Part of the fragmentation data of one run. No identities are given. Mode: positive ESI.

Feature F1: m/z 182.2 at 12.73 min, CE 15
# intense, 50-100%
182.2 180.1 153.7 151.1 128.1 83.1
# moderate, 10-50%
133.1 121.1 106.1 91.0 67.6

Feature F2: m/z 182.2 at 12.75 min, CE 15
# intense, 50-100%
74.8
# moderate, 10-50%
134.3 118.1 104.1 99.0 98.4 97.1 96.1 91.4 91.0 86.1

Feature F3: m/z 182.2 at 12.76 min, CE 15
# intense, 50-100%
182.4 164.1 122.1 83.1
# moderate, 10-50%
182.2 158.4 141.0 138.5 125.0 122.1 121.1 100.1 81.5

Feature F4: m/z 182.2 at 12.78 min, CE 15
# intense, 50-100%
123.3
# moderate, 10-50%
182.2 165.1 153.1 137.1 127.0 125.0 125.0 86.1

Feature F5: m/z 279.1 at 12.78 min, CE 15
# intense, 50-100%
279.1 201.0
# moderate, 10-50%
241.5 218.9 202.0 183.0 181.3 173.0 171.0 94.7
# faint, 0-10%
274.2 219.1 171.0 123.0

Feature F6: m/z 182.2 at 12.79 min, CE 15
# intense, 50-100%
166.1 100.1
# moderate, 10-50%
182.2 169.1 137.1 63.7

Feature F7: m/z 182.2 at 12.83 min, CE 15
# intense, 50-100%
182.2 153.1 95.1 94.1 63.3
# moderate, 10-50%
178.1 125.0 110.1 100.1 92.0

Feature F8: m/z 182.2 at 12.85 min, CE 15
# intense, 50-100%
182.2 150.0 125.0 124.1 108.1

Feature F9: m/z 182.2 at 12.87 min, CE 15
# intense, 50-100%
182.2 169.1 165.0 148.1 110.1 109.1 100.1 64.5
# moderate, 10-50%
182.2 124.9 124.1 124.1 86.1 67.7

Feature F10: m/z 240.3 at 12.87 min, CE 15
# intense, 50-100%
240.3 178.1
# moderate, 10-50%
240.3 240.2 224.1 200.1 199.0 172.1 158.1 149.1
# faint, 0-10%
198.1 109.1 84.1

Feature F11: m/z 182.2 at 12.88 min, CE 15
# intense, 50-100%
163.1
# moderate, 10-50%
182.2 182.2 182.2 155.1 153.1 141.1 131.2 125.0 123.1 109.1 99.0 77.0

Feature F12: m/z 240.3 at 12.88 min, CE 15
# intense, 50-100%
240.3
# moderate, 10-50%
240.2 220.9 217.4 215.1 198.1 189.4 181.2 163.0 158.7 152.9 115.1 109.1 57.1

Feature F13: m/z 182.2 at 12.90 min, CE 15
# intense, 50-100%
151.8
# moderate, 10-50%
182.2 182.2 151.8 125.1 119.1 106.1 100.1 65.8 64.2

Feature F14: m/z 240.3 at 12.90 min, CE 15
# intense, 50-100%
240.3 240.2 240.2 107.1
# moderate, 10-50%
215.1 184.5 182.1 158.9 158.1 151.1 139.1 131.1 110.1 104.9

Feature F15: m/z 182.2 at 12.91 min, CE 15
# intense, 50-100%
143.9 138.1
# moderate, 10-50%
182.2 182.2 168.0 166.1 155.1 137.1 109.1 82.1 75.0

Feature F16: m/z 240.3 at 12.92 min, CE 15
# intense, 50-100%
240.3
# moderate, 10-50%
240.2 224.9 224.0 205.0 167.0 163.1 153.0 139.5 130.2 124.1 84.1 81.1 69.2

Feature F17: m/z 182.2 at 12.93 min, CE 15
# intense, 50-100%
182.2 165.1 99.0
# moderate, 10-50%
182.2 122.1 101.4 83.1 81.1

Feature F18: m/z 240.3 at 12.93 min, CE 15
# intense, 50-100%
102.4
# moderate, 10-50%
240.3 240.2 208.1 150.2 114.1
# faint, 0-10%
222.1 196.2 186.2 157.5 156.1 147.3 130.1 118.1

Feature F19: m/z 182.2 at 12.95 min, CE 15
# intense, 50-100%
58.8
# moderate, 10-50%
165.1 125.0 120.3 115.0 104.1 101.9 100.6 95.1 84.7 84.1 83.1

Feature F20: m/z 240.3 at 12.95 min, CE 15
# intense, 50-100%
240.3 240.3 206.1
# moderate, 10-50%
240.2 240.2 238.3 225.0 194.2 182.1 146.1 84.1 81.1 71.5 56.3

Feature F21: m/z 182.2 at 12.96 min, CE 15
# intense, 50-100%
173.1 130.0 106.1 100.9 90.6
# moderate, 10-50%
182.2 155.1 124.9 121.1

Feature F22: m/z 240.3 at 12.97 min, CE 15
# intense, 50-100%
240.3 240.2 140.1
# moderate, 10-50%
240.2 207.1 192.1 181.0 168.0 162.3 158.9 153.0 131.1 110.1 99.1

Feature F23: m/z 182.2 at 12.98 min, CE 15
# intense, 50-100%
83.1
# moderate, 10-50%
182.2 169.5 166.1 158.1 149.2 120.1 110.1

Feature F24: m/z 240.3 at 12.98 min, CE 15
# intense, 50-100%
240.3
# moderate, 10-50%
240.2 205.1
# faint, 0-10%
240.2 226.0 224.2 224.1 183.1 180.1 169.0 165.1 148.1 141.1 140.1

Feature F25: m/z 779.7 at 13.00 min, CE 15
# intense, 50-100%
779.9 776.9 726.4 643.2 121.9
# moderate, 10-50%
771.4 763.5 682.6 522.0 344.2 294.2 281.2 226.1 129.1

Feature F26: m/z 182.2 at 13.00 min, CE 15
# intense, 50-100%
151.9
# moderate, 10-50%
182.2 146.1 145.8 137.1
# faint, 0-10%
158.5 139.6 139.3 106.1 101.1 93.3

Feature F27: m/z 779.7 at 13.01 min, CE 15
# intense, 50-100%
669.0 372.1 100.3
# moderate, 10-50%
761.9 741.0 725.9 708.4 641.7 635.4 620.4 602.0 364.2 197.1 129.1

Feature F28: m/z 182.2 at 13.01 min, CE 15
# intense, 50-100%
168.3 154.1 137.1 128.1

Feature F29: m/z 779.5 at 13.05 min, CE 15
# intense, 50-100%
779.6
# moderate, 10-50%
711.2 695.5 687.9 666.3 614.3 584.2 562.3 337.4 308.2 300.1 227.2 129.1 84.1

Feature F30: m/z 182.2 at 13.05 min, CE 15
# intense, 50-100%
153.1
# moderate, 10-50%
157.0 155.1 139.0 133.1 121.1

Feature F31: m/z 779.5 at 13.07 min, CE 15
# intense, 50-100%
716.5 700.4 683.7 683.1 659.6 653.4 644.4 624.9 564.7 497.3 251.1 195.1 129.1 101.1

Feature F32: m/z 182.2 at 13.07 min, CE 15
# intense, 50-100%
96.1
# moderate, 10-50%
182.1 83.1

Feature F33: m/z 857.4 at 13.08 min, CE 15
# intense, 50-100%
826.0 378.2
# moderate, 10-50%
857.7 827.5 820.1 570.6 552.6 496.3 493.4 371.3 362.2 311.3 101.1 54.9

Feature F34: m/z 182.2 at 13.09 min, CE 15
# intense, 50-100%
100.1 96.1
# moderate, 10-50%
182.2 155.1 107.5

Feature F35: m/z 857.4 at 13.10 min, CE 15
# intense, 50-100%
512.7 189.1
# moderate, 10-50%
850.7 712.6 669.1 636.1 635.4 617.9 605.0 549.1 445.0 307.9 284.2 204.2

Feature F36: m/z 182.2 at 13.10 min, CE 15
# intense, 50-100%
182.2
# moderate, 10-50%
137.1 121.0 108.1 95.1

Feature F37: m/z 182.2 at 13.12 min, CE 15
# intense, 50-100%
157.1 123.1 120.0 93.0 73.9 54.6
# moderate, 10-50%
165.1 152.3 127.0 91.0 88.1 83.1 54.6

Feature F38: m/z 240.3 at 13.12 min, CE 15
# intense, 50-100%
240.3 111.5
# moderate, 10-50%
240.2 120.0 117.1 114.0 81.1 56.0
# faint, 0-10%
240.1 222.1 183.1 182.0 111.0 58.2

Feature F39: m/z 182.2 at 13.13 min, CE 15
# intense, 50-100%
182.2 129.1
# moderate, 10-50%
174.0 166.0 165.1 153.0 113.0 107.1

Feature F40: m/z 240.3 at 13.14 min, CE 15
# intense, 50-100%
240.3 94.1
# moderate, 10-50%
240.2 226.0 160.8 112.1
# faint, 0-10%
240.2 181.1 165.0 134.1 123.1 108.1 99.6 99.0

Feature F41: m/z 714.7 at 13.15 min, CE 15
# intense, 50-100%
569.5 263.7
# moderate, 10-50%
697.3 684.8 630.0 460.8 346.7 322.5 251.6 174.7 159.7 129.1 84.1 70.1

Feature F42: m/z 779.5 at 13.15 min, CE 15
# intense, 50-100%
762.1 682.9 678.4 554.0
# moderate, 10-50%
740.9 698.4 629.9 623.4 588.7 583.8 529.2 511.3 130.1 84.1

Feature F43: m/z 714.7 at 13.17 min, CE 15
# intense, 50-100%
682.7 639.6 588.9 550.7
# moderate, 10-50%
682.6 669.1 564.3 527.0 425.5 341.6 285.2 237.1 188.1 158.3

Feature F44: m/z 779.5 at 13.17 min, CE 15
# intense, 50-100%
774.0 767.7 761.3 760.4 741.4 736.2 663.3 656.7 631.5 589.0 391.5 336.2 129.1
# moderate, 10-50%
104.0

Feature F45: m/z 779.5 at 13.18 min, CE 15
# intense, 50-100%
61.0
# moderate, 10-50%
779.7 779.3 738.9 734.6 709.9 707.7 659.6 657.9 647.3 576.3 352.5 208.1 129.1

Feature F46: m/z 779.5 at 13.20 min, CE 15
# intense, 50-100%
761.9 715.1 682.4 602.4 62.9
# moderate, 10-50%
774.5 738.4 725.9 588.9 585.7 580.9 516.6 509.8 427.6

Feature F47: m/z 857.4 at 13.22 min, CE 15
# intense, 50-100%
857.5 851.7 839.0 817.5 817.0 801.2 726.9 682.9 637.9
# moderate, 10-50%
797.3 727.0 673.1 462.8 185.1

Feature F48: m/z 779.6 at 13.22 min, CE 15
# intense, 50-100%
769.9 726.3 726.0 682.6 680.6 611.4 560.0 555.6 546.3 527.3 178.1 104.0
# moderate, 10-50%
761.8 361.7

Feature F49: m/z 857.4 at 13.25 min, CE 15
# intense, 50-100%
857.3
# moderate, 10-50%
767.8 747.8 728.5 708.9 663.4 657.0 614.3 513.2 463.0 300.1 228.1 169.1 84.1

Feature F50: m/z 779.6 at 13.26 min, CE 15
# intense, 50-100%
560.3 554.0 546.5 375.7 177.1 138.1 125.1
# moderate, 10-50%
780.0 779.7 672.5 581.3 516.3 515.5 120.1

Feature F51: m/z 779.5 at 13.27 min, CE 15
# intense, 50-100%
779.4 724.4 306.8 277.9 260.1 223.2
# moderate, 10-50%
776.9 764.7 763.4 739.0 732.2 683.1 669.0 661.4

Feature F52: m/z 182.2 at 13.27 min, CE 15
# intense, 50-100%
165.1 143.5 107.1 106.1
# moderate, 10-50%
182.2 99.0

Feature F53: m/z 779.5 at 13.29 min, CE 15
# intense, 50-100%
764.4 727.0 242.4 168.8
# moderate, 10-50%
726.9 685.4 662.3 644.4 631.8 515.6 502.5 300.1 282.1 86.1

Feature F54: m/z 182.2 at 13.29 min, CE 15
# intense, 50-100%
182.2 121.1 108.1 80.0

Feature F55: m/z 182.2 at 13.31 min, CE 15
# intense, 50-100%
142.8
# moderate, 10-50%
182.2 152.1 151.6 113.1 83.1
# faint, 0-10%
168.0 102.5 50.2

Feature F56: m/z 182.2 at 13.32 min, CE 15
# intense, 50-100%
147.2 136.4
# moderate, 10-50%
182.2 166.4 139.1 97.1 56.0
# faint, 0-10%
182.2 164.8 143.1 138.9 131.5 96.1

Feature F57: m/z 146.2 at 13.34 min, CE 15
# intense, 50-100%
108.6 105.9 89.0
# moderate, 10-50%
103.4

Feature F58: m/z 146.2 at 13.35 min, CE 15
# intense, 50-100%
145.8 132.1 104.0 51.4
# moderate, 10-50%
131.1 129.1 84.1

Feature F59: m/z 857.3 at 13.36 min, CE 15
# intense, 50-100%
857.6 134.4
# moderate, 10-50%
857.4 854.5 844.9 841.9 817.6 761.4 685.6 512.3 475.8 324.5 273.9 214.7

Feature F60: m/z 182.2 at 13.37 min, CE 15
# intense, 50-100%
141.5 139.0 128.0 99.0
# moderate, 10-50%
182.2

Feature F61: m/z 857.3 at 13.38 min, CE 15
# intense, 50-100%
857.7 857.5 857.3 845.9 816.3 769.1 678.7 299.7
# moderate, 10-50%
853.5 813.2 790.5 765.4 682.7 187.1

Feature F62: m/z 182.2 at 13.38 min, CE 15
# intense, 50-100%
182.2
# moderate, 10-50%
131.1 122.1 57.0

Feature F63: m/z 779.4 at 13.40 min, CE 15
# intense, 50-100%
699.8 682.6 440.4
# moderate, 10-50%
769.0 768.1 761.6 759.3 756.2 731.9 700.7 684.7 683.4 658.4 402.1

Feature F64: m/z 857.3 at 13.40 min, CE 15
# intense, 50-100%
857.6 726.0
# moderate, 10-50%
857.5 857.3 831.9 817.3 816.3 778.9 726.5 631.3 619.3 596.7 421.7 265.1

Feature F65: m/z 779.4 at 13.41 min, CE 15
# intense, 50-100%
682.9 682.4 626.7 510.4 450.5 187.2
# moderate, 10-50%
765.9 725.9 719.1 600.7 593.9 459.3 310.5 267.1

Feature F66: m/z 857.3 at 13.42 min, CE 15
# intense, 50-100%
849.9 828.7 817.2 807.0 795.4 790.8 645.7 388.4 378.1
# moderate, 10-50%
855.1 839.0 510.0 505.3 87.3

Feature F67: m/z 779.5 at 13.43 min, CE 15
# intense, 50-100%
774.6 772.2 750.3 710.1 679.1 586.0 543.3 408.2 187.1 129.1
# moderate, 10-50%
718.4 682.6 653.9 98.1

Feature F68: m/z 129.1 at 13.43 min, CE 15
# intense, 50-100%
112.1 59.3
# moderate, 10-50%
99.4

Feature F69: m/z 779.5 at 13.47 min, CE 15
# intense, 50-100%
769.1 726.0 725.9 695.4 684.4 643.9 624.4 611.3 565.4 269.9 209.5 187.1 120.1 104.0

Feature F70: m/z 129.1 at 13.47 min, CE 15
# intense, 50-100%
112.1

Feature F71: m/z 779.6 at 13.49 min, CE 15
# intense, 50-100%
739.6 728.5 656.7 640.0 600.0 546.3 521.3 233.2 187.1
# moderate, 10-50%
708.4 659.4 654.3 327.7 84.1

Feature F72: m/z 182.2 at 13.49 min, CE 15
# intense, 50-100%
101.2
# moderate, 10-50%
182.2 149.6 135.0 116.1 111.5
# faint, 0-10%
180.1 149.1 148.1 138.2

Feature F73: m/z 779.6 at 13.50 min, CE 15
# intense, 50-100%
761.6 754.4 682.4 597.8 589.4 557.7 129.1 84.1
# moderate, 10-50%
704.7 649.4 531.7 441.2 226.2 206.1

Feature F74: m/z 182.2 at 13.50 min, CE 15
# intense, 50-100%
182.2 182.1 106.1
# moderate, 10-50%
182.1 128.1 123.0 95.1 67.0

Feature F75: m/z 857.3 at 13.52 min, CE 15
# intense, 50-100%
857.4
# moderate, 10-50%
857.5 857.4 846.5 843.3 834.1 833.7 817.6 772.2 719.4 682.4 397.7 254.4 167.5

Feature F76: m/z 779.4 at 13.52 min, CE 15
# intense, 50-100%
747.3 683.6 619.8 485.9 295.0
# moderate, 10-50%
779.3 772.9 761.9 745.2 739.2 731.5 710.1 536.0 513.8

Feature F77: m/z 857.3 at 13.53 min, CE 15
# intense, 50-100%
716.7 700.1 624.4 450.3 192.6
# moderate, 10-50%
829.8 790.0 767.5 709.5 694.5 530.0 507.6 209.1 195.1

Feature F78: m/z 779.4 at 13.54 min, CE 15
# intense, 50-100%
766.0 751.2 726.5 682.6 661.9 645.3 643.4 622.9 564.3 341.2
# moderate, 10-50%
749.3 746.2 700.6 222.1

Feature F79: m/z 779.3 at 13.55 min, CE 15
# intense, 50-100%
779.6 726.8 705.9 682.4 661.4 433.2 217.1 129.1
# moderate, 10-50%
769.8 726.5 717.2 553.9 310.6 139.1

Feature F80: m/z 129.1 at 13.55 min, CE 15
# intense, 50-100%
115.0 112.1

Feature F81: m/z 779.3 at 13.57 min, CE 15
# intense, 50-100%
778.9 761.8 761.6 710.2 697.2 636.5 613.4 457.3 243.1 187.1
# moderate, 10-50%
564.0 533.3 490.3 110.1

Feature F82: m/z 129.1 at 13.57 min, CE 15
# intense, 50-100%
112.1
# moderate, 10-50%
110.1

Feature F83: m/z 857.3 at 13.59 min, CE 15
# intense, 50-100%
857.7 857.1 854.5 852.3 852.0 849.5 837.9 817.5 535.8
# moderate, 10-50%
857.4 857.0 817.2 794.0 459.6

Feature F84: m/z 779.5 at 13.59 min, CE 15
# intense, 50-100%
223.2 208.5 80.2
# moderate, 10-50%
779.5 779.4 761.3 750.8 736.7 727.7 717.9 567.3 536.8 449.0 441.3

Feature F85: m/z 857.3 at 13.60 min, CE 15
# intense, 50-100%
857.5 745.7 682.4
# moderate, 10-50%
836.8 817.7 798.2 791.0 721.0 684.1 675.9 603.7 491.6 444.0 120.1

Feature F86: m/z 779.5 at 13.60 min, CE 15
# intense, 50-100%
779.6 779.6 278.1
# moderate, 10-50%
779.4 777.7 752.0 743.8 711.4 679.1 637.4 337.2 129.1 126.0 110.1

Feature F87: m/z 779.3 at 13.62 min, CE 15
# intense, 50-100%
779.5 775.3 739.5 170.3 144.0
# moderate, 10-50%
779.7 761.4 752.3 748.2 713.9 653.1 238.2 177.1 139.6

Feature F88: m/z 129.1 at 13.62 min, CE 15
# intense, 50-100%
84.1

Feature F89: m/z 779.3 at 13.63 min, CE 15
# intense, 50-100%
744.9 732.7 729.5 726.5 688.7 683.4 682.2 657.4 628.6 518.8 442.8 224.1 129.1 84.1

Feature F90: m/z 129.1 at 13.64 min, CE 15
# intense, 50-100%
113.1 112.1 92.3

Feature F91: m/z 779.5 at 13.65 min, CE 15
# intense, 50-100%
779.3 687.8 576.1 444.2 313.2
# moderate, 10-50%
767.7 725.9 711.4 607.2 596.7 573.8 555.6 261.0 129.1

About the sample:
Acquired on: Waters SYNAPT G2-S
